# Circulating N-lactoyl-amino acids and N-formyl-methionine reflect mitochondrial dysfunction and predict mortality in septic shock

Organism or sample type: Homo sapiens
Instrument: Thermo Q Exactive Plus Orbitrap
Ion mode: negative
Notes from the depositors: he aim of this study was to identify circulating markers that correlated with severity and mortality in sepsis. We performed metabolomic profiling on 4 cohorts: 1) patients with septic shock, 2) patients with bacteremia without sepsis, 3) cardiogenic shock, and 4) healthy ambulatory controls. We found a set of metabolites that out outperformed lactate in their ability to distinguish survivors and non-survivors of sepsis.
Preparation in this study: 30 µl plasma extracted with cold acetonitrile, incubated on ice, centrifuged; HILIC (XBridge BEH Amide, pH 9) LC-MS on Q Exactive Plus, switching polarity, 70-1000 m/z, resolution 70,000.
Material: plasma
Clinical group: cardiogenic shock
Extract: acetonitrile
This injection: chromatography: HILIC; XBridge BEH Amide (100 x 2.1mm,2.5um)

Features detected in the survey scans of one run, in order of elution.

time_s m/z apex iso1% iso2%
231 130.996 7.3e4 - -
231 156.044 7.3e4 - -
231 275.036 7.2e4 - -
231 214.837 6.8e4 - -
231 335.019 6.6e4 - -
231 442.142 6.5e4 - -
231 173.057 6.4e4 - -
231 138.890 6.4e4 - -
231 233.025 6.3e4 - -
231 155.866 6.3e4 - -
231 401.182 6.3e4 - -
231 301.052 5.8e4 - -
231 259.113 5.6e4 - -
231 300.068 5.5e4 - -
231 220.061 5.2e4 - -
231 271.041 5.1e4 - -
231 124.040 4.7e4 - -
231 170.855 4.4e4 - -
231 196.986 4.3e4 - -
232 268.801 8.4e5 - -
232 167.035 7.7e5 - -
232 210.843 6.2e5 - -
232 270.798 5.1e5 - -
232 208.845 4.4e5 - -
232 191.083 4.4e5 - -
232 157.027 4.3e5 - -
232 213.017 4.2e5 - -
232 98.967 3.7e5 - -
232 199.038 3.6e5 - -
232 219.037 3.3e5 - -
232 197.808 3.3e5 - -
232 284.775 2.7e5 - -
232 152.012 2.6e5 - -
232 269.067 2.5e5 - -
232 326.760 2.5e5 - -
232 195.811 2.4e5 - -
232 235.069 2.4e5 - -
232 121.051 2.4e5 - -
232 328.757 2.3e5 - -
232 147.047 2.3e5 - -
232 225.114 2.2e5 - -
232 272.795 1.9e5 - -
232 249.061 1.7e5 - -
232 267.124 1.7e5 - -
232 286.772 1.7e5 - -
232 159.024 1.7e5 - -
232 253.145 1.6e5 - -
232 627.376 1.5e5 - -
232 231.028 1.5e5 - -
232 96.960 1.5e5 - -
232 263.051 1.5e5 - -
232 215.015 1.4e5 - -
232 476.183 1.3e5 - -
232 307.119 1.2e5 - -
232 511.291 1.1e5 - -
232 384.719 1.1e5 - -
232 386.716 9.7e4 - -
232 267.074 9.7e4 - -
232 168.858 8.9e4 - -
232 221.035 8.8e4 - -
232 344.731 8.4e4 - -
232 108.022 8.2e4 - -
232 260.041 8.0e4 - -
232 237.066 8.0e4 - -
232 224.819 7.9e4 - -
232 173.968 7.1e4 - -
232 402.690 6.8e4 - -
232 173.829 6.4e4 - -
232 400.693 6.4e4 - -
232 236.078 6.2e4 - -
232 146.051 6.1e4 - -
232 275.982 5.9e4 - -
232 228.814 5.7e4 - -
232 77.007 5.3e4 - -
233 266.804 4.8e5 - -
233 169.834 3.5e5 - -
233 167.837 2.9e5 - -
233 173.004 2.1e5 - -
233 171.832 1.7e5 - -
233 304.951 1.5e5 - -
233 324.763 1.4e5 - -
233 282.778 1.3e5 - -
233 201.035 1.3e5 - -
233 342.734 1.0e5 - -
233 330.754 7.8e4 - -
233 444.674 6.6e4 - -
233 288.770 5.3e4 - -
233 458.652 5.0e4 - -
233 388.713 4.9e4 - -
233 340.737 4.9e4 - -
233 173.046 4.2e4 - -
233 502.633 4.1e4 - -
233 94.005 3.4e4 - -
234 87.045 4.5e5 - -
234 251.129 3.0e5 13 -
234 91.030 2.4e5 - -
234 386.100 1.1e5 - -
234 525.271 9.1e4 - -
234 227.129 8.9e4 - -
234 236.953 4.8e4 - -
234 382.722 4.7e4 - -
234 437.202 4.3e4 - -
234 141.023 4.0e4 - -
234 138.020 3.6e4 - -
236 229.145 2.1e5 - -
236 199.805 1.3e5 - -
236 210.067 1.0e5 - -
236 114.936 8.9e4 - -
236 135.971 4.3e4 - -
237 201.054 4.1e5 6 30
237 160.062 1.9e5 - -
237 279.099 1.2e5 - -
237 325.081 9.4e4 - -
237 184.062 6.6e4 - -
237 186.978 5.1e4 - -
237 120.057 3.9e4 - -
237 141.012 3.5e4 - -
237 248.979 3.4e4 - -
238 232.976 4.7e5 - -
238 99.046 3.1e5 - -
238 140.913 2.1e5 - -
238 142.910 1.4e5 - -
238 156.013 1.2e5 - -
238 112.023 1.0e5 - -
238 188.898 9.5e4 - -
238 190.895 7.4e4 - -
238 132.921 7.0e4 - -
238 250.835 6.2e4 - -
238 248.838 5.4e4 - -
238 134.918 5.0e4 - -
238 272.883 4.5e4 - -
238 192.876 4.3e4 - -
238 190.879 3.8e4 - -
238 234.887 3.5e4 - -
240 131.071 4.3e5 - -
240 116.973 2.5e5 - -
240 99.007 1.5e5 - -
240 74.962 1.1e5 - -
240 194.082 6.2e4 - -
240 255.822 5.7e4 - -
240 156.965 4.9e4 - -
240 76.959 4.3e4 - -
240 169.929 4.1e4 - -
240 222.937 3.9e4 - -
241 209.013 1.8e5 - -
241 167.932 1.3e5 - -
241 127.001 1.1e5 - -
241 164.039 7.9e4 - -
241 181.009 6.2e4 - -
241 172.958 4.7e4 - -
241 100.986 4.0e4 - -
242 119.947 3.0e5 - -
242 376.959 1.1e5 - -
242 283.023 9.5e4 - -
242 109.041 8.7e4 - -
242 144.030 7.4e4 - -
242 171.066 4.4e4 - -
242 223.020 3.8e4 - -
243 188.056 8.6e5 - -
243 84.951 7.2e5 - -
243 116.051 6.6e5 - -
243 515.242 6.4e5 - -
243 479.265 6.3e5 - -
243 319.000 4.1e5 - -
243 241.057 3.2e5 - -
243 539.250 3.0e5 - -
243 182.032 2.7e5 - -
243 320.997 2.5e5 - -
243 545.072 1.8e5 - -
243 149.046 1.5e5 - -
243 547.069 1.3e5 - -
243 312.909 1.2e5 - -
243 121.944 1.2e5 - -
243 231.078 1.1e5 - -
243 215.067 7.7e4 - -
243 77.007 5.3e4 - -
244 407.173 8.6e5 - -
244 165.019 8.3e5 - -
244 147.030 6.9e5 - -
244 487.113 6.9e5 - -
244 315.042 5.0e5 - -
244 277.015 3.3e5 - -
244 148.991 3.2e5 - -
244 204.080 2.6e5 - -
244 238.055 2.3e5 - -
244 400.098 2.3e5 - -
244 303.012 2.2e5 - -
244 489.110 2.1e5 - -
244 288.060 2.0e5 - -
244 283.030 1.9e5 - -
244 216.981 1.9e5 - -
244 443.156 1.9e5 - -
244 142.066 1.9e5 - -
244 279.013 1.5e5 - -
244 235.045 1.3e5 - -
244 363.074 1.3e5 - -
244 291.000 1.1e5 - -
244 307.068 1.0e5 - -
244 373.102 7.0e4 - -
246 280.084 8.4e5 14 -
